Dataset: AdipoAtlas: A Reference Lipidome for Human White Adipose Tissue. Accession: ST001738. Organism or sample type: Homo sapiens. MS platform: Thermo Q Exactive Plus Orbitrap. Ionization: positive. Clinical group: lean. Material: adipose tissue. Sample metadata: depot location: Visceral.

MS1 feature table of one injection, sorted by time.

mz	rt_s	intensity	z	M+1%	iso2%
161.082	592	1.4e6	-	-	-
152.082	592	9.7e5	-	-	-
175.098	592	5.9e5	-	-	-
157.975	593	2.2e6	1	5	38
153.114	593	1.8e6	-	-	-
158.013	593	1.1e6	-	-	-
454.284	593	5.3e5	3	81	-
618.334	594	1.0e6	1	26	8
539.268	594	5.5e5	1	25	-
158.973	595	6.9e5	-	-	-
211.013	595	5.4e5	-	-	-
672.410	596	3.7e6	2	71	-
165.051	596	2.9e6	1	8	-
694.423	596	2.7e6	2	70	-
628.383	596	2.3e6	2	64	-
199.999	596	1.3e6	1	9	-
222.005	596	5.9e5	-	-	-
616.391	596	5.4e5	2	68	-
222.055	596	4.8e5	-	-	-
161.082	597	8.3e5	-	-	-
223.064	597	5.0e5	-	-	-
161.082	600	9.5e5	-	-	-
156.079	600	4.8e5	-	-	-
151.098	600	1.8e6	-	-	-
165.114	600	9.3e5	-	-	-
167.093	600	5.7e5	-	-	-
628.383	602	2.2e6	2	58	-
255.227	602	1.3e6	1	9	-
175.098	604	5.3e5	-	-	-
151.098	606	1.5e6	-	-	-
165.077	608	1.3e6	-	-	-
161.082	608	1.1e6	-	-	-
179.093	608	9.9e5	-	-	-
152.082	608	8.0e5	-	-	-
175.098	608	6.0e5	-	-	-
223.064	608	5.4e5	-	-	-
694.924	609	2.0e6	-	-	-
235.238	609	1.8e6	-	-	-
454.284	609	5.5e5	3	55	-
694.423	610	3.2e6	1	30	-
165.114	610	7.0e5	-	-	-
468.960	613	1.0e6	-	-	-
161.082	614	1.1e6	-	-	-
165.114	614	6.6e5	-	-	-
175.098	614	6.1e5	-	-	-
177.114	614	5.3e5	-	-	-
758.570	615	6.9e5	-	-	-
716.436	616	1.4e6	2	71	-
469.295	616	6.3e5	-	-	-
175.986	616	5.9e5	-	-	-
638.404	616	5.2e5	-	-	-
161.082	619	9.2e5	-	-	-
165.114	619	7.0e5	-	-	-
167.093	619	5.2e5	-	-	-
578.339	620	2.3e6	1	24	5
716.436	620	1.7e6	2	65	-
672.410	620	1.3e6	2	73	-
650.397	620	2.0e6	2	66	-
199.189	620	8.9e5	-	-	-
662.360	620	5.2e5	1	33	-
158.013	621	1.2e6	-	-	-
159.970	621	8.3e5	-	-	-
180.979	621	7.2e5	-	-	-
483.970	621	6.5e5	-	-	-
211.013	621	6.5e5	-	-	-
161.082	623	1.2e6	-	-	-
223.064	623	6.3e5	-	-	-
483.635	624	8.5e5	1	12	-
199.189	624	8.3e5	-	-	-
175.986	624	5.9e5	-	-	-
163.098	625	3.5e6	1	10	-
161.082	625	1.1e6	-	-	-
165.077	625	1.1e6	-	-	-
179.093	625	8.1e5	-	-	-
152.082	625	7.6e5	1	9	-
175.098	625	5.0e5	1	10	-
695.426	626	9.0e5	-	-	-
469.295	627	5.8e5	-	-	-
235.173	627	5.6e5	-	-	-
638.404	627	5.5e5	-	-	-
165.051	631	2.8e6	-	-	-
694.423	631	2.6e6	2	67	-
716.436	631	1.7e6	2	71	-
161.082	631	7.1e5	-	-	-
222.055	631	5.0e5	-	-	-
163.098	635	3.7e6	-	-	-
161.082	635	1.3e6	-	-	-
483.635	636	1.2e6	3	67	-
199.039	636	8.5e5	-	-	-
180.979	636	6.9e5	-	-	-
163.098	637	3.1e6	-	-	-
161.082	637	1.0e6	-	-	-
165.077	637	8.4e5	-	-	-
179.093	637	7.8e5	-	-	-
152.082	637	6.5e5	-	-	-
223.064	637	5.8e5	-	-	-
165.051	641	3.2e6	-	-	-
157.975	641	2.3e6	-	-	-
159.970	641	8.7e5	-	-	-
158.973	641	7.4e5	-	-	-
175.986	641	6.0e5	-	-	-
158.154	641	4.9e5	-	-	-
158.013	641	1.3e6	-	-	-
672.911	641	1.1e6	-	-	-
498.645	641	5.9e5	3	49	-
660.417	641	5.3e5	2	62	-
163.098	643	2.2e6	-	-	-
165.077	643	8.7e5	-	-	-
161.082	643	7.4e5	1	11	-
622.365	645	1.3e6	1	28	6
673.413	645	5.2e5	1	11	-
672.410	647	2.0e6	-	-	-
200.997	647	1.9e6	-	-	-
199.999	647	1.2e6	-	-	-
362.210	647	8.9e5	2	37	-
498.311	647	8.7e5	-	-	-
483.970	647	7.6e5	-	-	-
211.013	647	7.5e5	-	-	-
158.973	647	7.4e5	-	-	-
223.064	651	5.6e5	-	-	-
161.082	651	1.1e6	-	-	-
152.082	651	7.7e5	-	-	-
214.086	651	7.4e5	-	-	-
175.098	651	5.9e5	1	9	-
716.436	652	2.2e6	2	69	-
218.139	652	1.4e6	1	11	-
738.449	652	1.2e6	2	69	-
165.114	652	7.5e5	-	-	-
498.645	652	6.4e5	-	-	-
157.975	657	2.1e6	-	-	-
153.114	658	1.5e6	-	-	-
716.436	658	1.3e6	2	80	-
738.449	658	1.2e6	2	76	-
498.311	658	1.1e6	3	69	-
672.410	658	9.8e5	2	59	-
483.636	658	8.9e5	3	64	-
151.098	659	1.3e6	-	-	-
175.098	659	6.3e5	-	-	-
163.098	660	3.5e6	1	9	-
165.077	660	1.3e6	-	-	-
161.083	660	1.1e6	-	-	-
214.085	661	4.9e5	-	-	-
165.051	662	3.3e6	1	6	15
157.975	662	2.0e6	-	-	-
694.423	662	1.4e6	2	77	-
199.999	662	1.2e6	-	-	-
199.039	662	8.2e5	1	8	-
211.013	662	7.1e5	-	-	-
167.129	662	5.7e5	-	-	-
682.431	662	5.6e5	2	68	-
222.055	662	5.4e5	-	-	-
158.154	662	4.8e5	-	-	-
175.098	663	7.3e5	-	-	-
512.987	663	6.1e5	3	79	-
760.462	664	7.2e5	2	67	-
163.098	665	3.4e6	1	9	-
165.077	665	1.2e6	-	-	-
161.082	665	1.2e6	1	11	-
179.093	665	9.1e5	1	11	-
152.082	665	7.9e5	-	-	-
223.064	665	6.5e5	-	-	-
760.462	667	8.1e5	-	-	-
716.436	667	6.4e5	2	77	-
666.392	667	5.9e5	-	-	-
231.117	668	2.5e6	-	-	-
157.975	668	2.2e6	-	-	-
159.970	668	8.6e5	-	-	-
211.013	668	7.5e5	-	-	-
158.973	668	7.1e5	-	-	-
342.213	668	7.1e5	2	31	-
175.986	668	6.5e5	-	-	-
694.423	669	1.7e6	2	78	-
738.449	669	1.4e6	2	74	-
498.311	669	1.2e6	3	56	-
384.223	669	7.7e5	-	-	-
512.986	669	7.4e5	3	67	-
194.118	669	5.9e5	-	-	-
760.964	669	5.4e5	-	-	-
222.055	669	5.3e5	-	-	-
165.077	669	7.5e5	-	-	-
163.098	670	2.2e6	1	11	-
498.311	673	1.0e6	3	83	-
384.223	673	9.5e5	2	36	-
738.449	673	1.6e6	2	71	-
694.423	673	1.3e6	-	-	-
760.462	673	7.1e5	2	64	-
222.055	673	6.4e5	-	-	-
165.077	674	8.9e5	-	-	-
161.082	674	8.4e5	-	-	-
152.082	674	6.8e5	-	-	-
223.064	677	5.1e5	-	-	-
199.189	678	8.2e5	-	-	-
716.436	678	6.5e5	2	73	-
165.077	681	6.0e5	-	-	-
223.064	681	5.1e5	-	-	-
157.975	683	2.5e6	1	4	35
194.118	683	2.0e6	1	10	-
158.013	683	1.2e6	-	-	-
199.189	683	7.9e5	-	-	-
158.973	683	7.8e5	1	6	5
180.979	683	6.3e5	-	-	-
175.986	683	6.2e5	-	-	-
207.142	683	6.1e5	1	10	-
738.449	683	5.8e5	-	-	-
214.085	683	5.1e5	-	-	-
158.154	683	5.0e5	-	-	-
194.118	687	1.4e6	-	-	-
163.098	688	2.6e6	-	-	-
165.077	688	8.7e5	-	-	-
161.082	688	7.3e5	-	-	-
179.093	688	7.2e5	-	-	-
483.636	689	7.0e5	3	59	-
165.051	690	3.1e6	1	8	14
199.999	690	1.1e6	1	8	11
364.226	690	9.0e5	2	38	-
211.013	690	8.8e5	-	-	-
199.039	690	8.5e5	1	8	-
158.973	690	7.3e5	-	-	-
159.970	690	9.2e5	-	-	-
527.662	690	6.9e5	3	78	-
716.436	691	1.3e6	2	63	-
760.462	691	9.1e5	2	58	-
512.987	691	8.9e5	3	84	-
406.237	692	5.1e5	2	40	-
165.077	694	8.3e5	-	-	-
175.098	695	5.1e5	-	-	-
406.237	696	8.1e5	2	36	-
716.436	696	7.1e5	2	82	-
513.321	696	5.6e5	3	50	-
151.098	697	1.2e6	-	-	-
199.999	698	1.1e6	1	9	-
512.987	698	7.5e5	-	-	-
165.114	699	1.0e6	-	-	-
158.973	699	7.1e5	-	-	-
159.970	699	6.7e5	-	-	-
161.082	700	1.5e6	-	-	-
223.064	700	7.2e5	-	-	-
175.098	700	6.0e5	-	-	-
200.997	702	1.4e6	1	6	17
716.436	702	6.8e5	-	-	-
211.013	702	6.7e5	-	-	-
158.154	702	6.0e5	1	10	-
760.462	702	5.7e5	2	89	-
194.118	702	5.2e5	-	-	-
171.149	703	5.1e5	1	11	-
186.996	704	1.0e6	-	-	-
223.064	706	9.6e5	1	8	-
164.101	706	5.9e5	-	-	-
181.109	706	1.1e6	-	-	-
202.109	707	8.6e5	-	-	-
170.027	709	5.4e5	-	-	-
167.093	710	3.4e6	-	-	-
157.975	710	3.4e6	1	5	41
169.109	710	3.2e6	-	-	-
179.129	710	3.0e6	1	10	9
180.125	710	2.8e6	1	10	17
206.140	710	2.8e6	-	-	-
155.129	710	2.7e6	-	-	-
158.013	710	2.4e6	-	-	-
176.093	710	2.3e6	1	11	-
165.051	710	2.3e6	1	6	-
217.120	710	2.2e6	1	13	-
219.136	710	1.9e6	1	11	-
199.039	710	1.8e6	-	-	-
231.136	710	1.7e6	-	-	-
208.156	710	1.6e6	-	-	-
233.151	710	1.6e6	1	12	-
208.120	710	1.6e6	-	-	-
183.124	710	1.5e6	1	13	-
155.093	710	1.5e6	-	-	-
191.129	710	1.5e6	1	12	-
218.140	710	1.4e6	-	-	-
183.062	710	1.4e6	1	10	-
183.088	710	1.4e6	-	-	-
206.104	710	1.3e6	-	-	-
168.113	710	1.2e6	-	-	-
156.113	710	1.2e6	-	-	-
220.156	710	1.2e6	-	-	-
194.104	710	1.2e6	-	-	-
195.124	710	1.2e6	-	-	-
222.135	710	1.1e6	-	-	-
211.013	710	1.1e6	-	-	-
220.120	710	1.1e6	-	-	-
193.145	710	1.1e6	-	-	-
245.151	710	1.1e6	-	-	-
221.151	710	1.0e6	-	-	-
154.117	710	9.5e5	-	-	-
158.973	710	9.4e5	-	-	-
197.104	710	9.2e5	-	-	-
205.120	710	9.1e5	-	-	-
247.167	710	9.0e5	-	-	-
235.167	710	8.9e5	-	-	-
210.135	710	8.3e5	-	-	-
185.104	710	7.8e5	-	-	-
175.986	710	7.6e5	-	-	-
158.154	710	7.2e5	-	-	-
272.162	710	7.2e5	-	-	-
207.124	710	7.0e5	-	-	-
258.147	710	6.9e5	-	-	-
260.162	710	6.9e5	-	-	-
196.120	710	6.8e5	-	-	-
224.115	710	6.8e5	-	-	-
203.104	710	6.8e5	-	-	-
209.104	710	6.6e5	-	-	-
234.135	710	6.5e5	-	-	-
274.178	710	6.4e5	-	-	-
230.140	710	6.4e5	-	-	-
197.140	710	6.3e5	-	-	-
270.146	710	6.2e5	-	-	-
247.131	710	6.2e5	-	-	-
249.146	710	6.1e5	-	-	-
232.156	710	6.1e5	-	-	-
192.088	710	6.1e5	-	-	-
152.093	710	6.1e5	-	-	-
232.120	710	6.0e5	-	-	-
205.145	710	5.9e5	-	-	-
233.115	710	5.7e5	-	-	-
207.136	710	5.7e5	-	-	-
235.130	710	5.6e5	-	-	-
256.131	710	5.6e5	-	-	-
224.151	710	5.5e5	-	-	-
236.151	710	5.5e5	-	-	-
246.147	710	5.4e5	-	-	-
257.151	710	5.3e5	-	-	-
261.146	710	5.2e5	-	-	-
234.172	710	5.1e5	-	-	-
209.140	710	5.1e5	-	-	-
259.167	710	5.0e5	-	-	-
177.055	710	4.9e5	-	-	-
164.093	710	1.7e6	-	-	-
211.119	710	6.5e5	-	-	-
222.099	710	5.0e5	-	-	-
181.029	712	3.6e6	-	-	-
200.997	712	2.6e6	-	-	-
164.921	712	1.7e6	-	-	-
199.999	712	1.3e6	-	-	-
180.895	712	9.8e5	-	-	-
177.114	713	3.3e6	-	-	-
194.140	713	3.1e6	-	-	-
154.098	713	2.9e6	-	-	-
204.125	713	2.8e6	-	-	-
152.118	713	2.7e6	1	10	-
176.093	713	2.4e6	-	-	-
158.093	713	2.4e6	-	-	-
193.109	713	1.4e6	-	-	-
166.109	713	1.2e6	-	-	-
229.120	713	1.0e6	-	-	-
196.156	713	1.0e6	-	-	-
184.108	713	9.4e5	-	-	-
171.124	713	7.8e5	-	-	-
166.134	713	7.6e5	-	-	-
166.117	713	7.2e5	1	21	-
203.129	713	5.9e5	-	-	-
223.119	713	5.8e5	-	-	-
182.140	713	5.8e5	-	-	-
233.115	713	5.7e5	-	-	-
222.172	713	5.7e5	-	-	-
215.104	713	5.7e5	-	-	-
170.129	713	5.6e5	-	-	-
214.109	713	5.4e5	1	21	-
225.135	713	5.3e5	-	-	-
180.088	713	5.1e5	-	-	-
152.082	714	2.1e6	-	-	-
173.082	714	8.9e5	-	-	-
170.093	714	8.7e5	-	-	-
168.077	714	6.8e5	-	-	-
172.108	714	5.0e5	-	-	-
159.067	715	5.4e5	-	-	-
161.082	716	3.3e6	-	-	-
175.098	716	2.4e6	-	-	-
214.109	716	6.3e5	-	-	-
170.027	717	6.0e5	-	-	-
165.077	718	2.9e6	-	-	-
270.146	718	5.7e5	-	-	-
233.115	718	5.3e5	-	-	-
197.001	718	4.9e5	-	-	-
169.109	719	2.7e6	-	-	-
206.140	719	2.6e6	-	-	-
155.129	719	2.5e6	-	-	-
180.125	719	2.5e6	1	8	-
158.093	719	2.2e6	1	8	-
217.120	719	2.2e6	-	-	-
181.109	719	2.2e6	-	-	-
200.997	719	1.8e6	-	-	-
231.136	719	1.6e6	-	-	-
181.029	719	1.6e6	1	10	-
169.145	719	1.5e6	-	-	-
181.145	719	1.5e6	-	-	-
183.124	719	1.4e6	-	-	-
208.156	719	1.3e6	1	12	-
157.975	719	1.3e6	-	-	-
191.129	719	1.3e6	-	-	-
156.113	719	1.2e6	-	-	-
218.140	719	1.2e6	-	-	-
154.134	719	1.0e6	-	-	-
195.124	719	1.0e6	-	-	-
205.120	719	9.9e5	-	-	-
194.104	719	9.6e5	-	-	-
221.151	719	9.1e5	-	-	-
158.013	719	7.7e5	-	-	-
